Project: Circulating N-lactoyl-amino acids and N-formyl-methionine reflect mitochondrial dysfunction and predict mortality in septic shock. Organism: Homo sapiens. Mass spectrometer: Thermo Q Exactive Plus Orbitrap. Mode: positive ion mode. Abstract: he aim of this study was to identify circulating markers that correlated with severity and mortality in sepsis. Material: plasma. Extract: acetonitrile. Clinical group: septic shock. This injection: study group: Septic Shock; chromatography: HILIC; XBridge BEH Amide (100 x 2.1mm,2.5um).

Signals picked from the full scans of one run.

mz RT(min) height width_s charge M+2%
241.095 5.58 1.6e6 5 - -
209.125 5.62 5.7e7 8 1 7
114.032 5.62 1.8e7 6 1 8
170.092 5.62 5.0e6 10 - -
200.068 5.64 7.4e7 9 1 6
151.144 5.64 2.8e7 5 1 -
165.131 5.64 4.3e6 5 - -
170.163 5.64 2.6e6 5 - -
102.055 5.64 1.6e6 5 - -
162.113 5.66 4.5e8 5 1 1
171.169 5.66 2.8e8 6 1 1
120.066 5.66 1.3e7 5 1 -
195.977 5.66 2.1e6 5 - -
237.181 5.66 2.0e6 4 - -
163.110 5.66 1.7e6 5 - -
370.230 5.66 1.7e6 6 1 -
218.943 5.68 5.8e6 5 - -
78.956 5.68 3.4e6 3 - -
193.151 5.70 2.0e7 6 - -
202.969 5.70 1.3e7 5 1 7
120.966 5.70 9.7e6 5 - -
164.029 5.70 6.9e6 5 - -
266.097 5.70 6.7e6 9 1 -
242.962 5.70 4.8e6 3 - -
308.933 5.70 3.7e6 5 - -
154.059 5.70 3.4e6 5 - -
98.058 5.70 3.4e6 5 - -
185.098 5.70 3.3e6 5 - -
176.041 5.70 2.9e6 6 - -
137.029 5.70 2.6e6 6 - -
390.936 5.70 2.0e6 5 - -
136.048 5.70 1.8e6 5 - -
282.071 5.70 1.7e6 5 - -
348.100 5.70 1.6e6 8 - -
284.972 5.72 2.9e7 6 1 6
366.975 5.72 9.4e6 7 - -
173.030 5.72 8.3e6 5 - -
448.978 5.72 5.5e6 7 - -
275.154 5.72 3.4e6 10 - -
530.981 5.72 3.3e6 7 1 -
153.158 5.72 3.3e6 7 - -
151.048 5.72 2.7e6 5 - -
337.036 5.72 2.0e6 5 - -
612.984 5.72 1.7e6 7 1 -
191.114 5.74 4.9e6 6 - -
175.140 5.74 4.1e6 5 - -
269.013 5.74 2.8e6 5 - -
120.003 5.76 1.5e7 5 1 -
122.010 5.76 1.2e7 6 - -
124.073 5.76 1.2e7 8 1 -
102.091 5.76 1.1e7 9 1 -
284.009 5.76 1.1e7 6 1 -
286.016 5.76 8.6e6 6 1 -
140.047 5.76 3.2e6 7 - -
450.022 5.76 3.1e6 6 - -
366.012 5.76 3.1e6 6 - -
368.019 5.76 2.7e6 6 - -
532.025 5.76 2.6e6 6 - -
202.006 5.76 2.0e6 6 - -
204.013 5.76 1.9e6 5 - -
612.021 5.76 1.9e6 6 - -
104.992 5.77 4.0e8 10 1 -
187.999 5.77 1.3e7 36 - -
448.015 5.77 3.6e6 6 1 -
530.018 5.77 3.4e6 6 1 -
269.013 5.77 3.3e6 8 - -
187.004 5.77 1.9e6 16 - -
614.028 5.77 1.8e6 6 - -
268.979 5.77 1.6e6 36 - -
597.010 5.79 4.3e7 21 1 5
679.013 5.79 2.6e7 20 - -
352.005 5.79 1.4e7 36 - -
516.011 5.79 1.1e7 21 1 3
843.019 5.79 1.0e7 17 - -
254.983 5.79 3.2e6 36 1 -
350.993 5.79 2.8e6 17 - -
650.494 5.79 1.6e6 15 2 -
925.023 5.81 5.2e6 13 1 9
104.989 5.81 2.9e6 11 - -
772.997 5.81 2.4e6 10 1 -
813.998 5.81 2.0e6 10 1 -
720.016 5.81 1.7e6 9 1 -
146.019 5.83 1.4e7 38 1 -
609.493 5.83 2.2e6 13 - -
855.000 5.83 1.6e6 11 1 -
268.999 5.85 5.1e8 36 1 1
186.995 5.85 2.8e8 36 - -
761.016 5.85 1.6e7 18 1 6
434.008 5.85 1.3e7 36 1 3
144.985 5.85 3.5e6 11 - -
844.023 5.85 2.5e6 15 1 -
188.999 5.85 2.3e6 36 - -
106.996 5.85 1.9e6 38 - -
229.155 5.87 2.9e6 6 - -
251.137 5.87 1.9e6 6 - -
186.987 5.89 2.1e6 15 - -
765.061 5.89 1.9e6 5 1 -
191.040 5.91 5.1e7 6 1 -
169.058 5.91 3.2e7 6 1 -
147.076 5.91 1.8e7 6 1 -
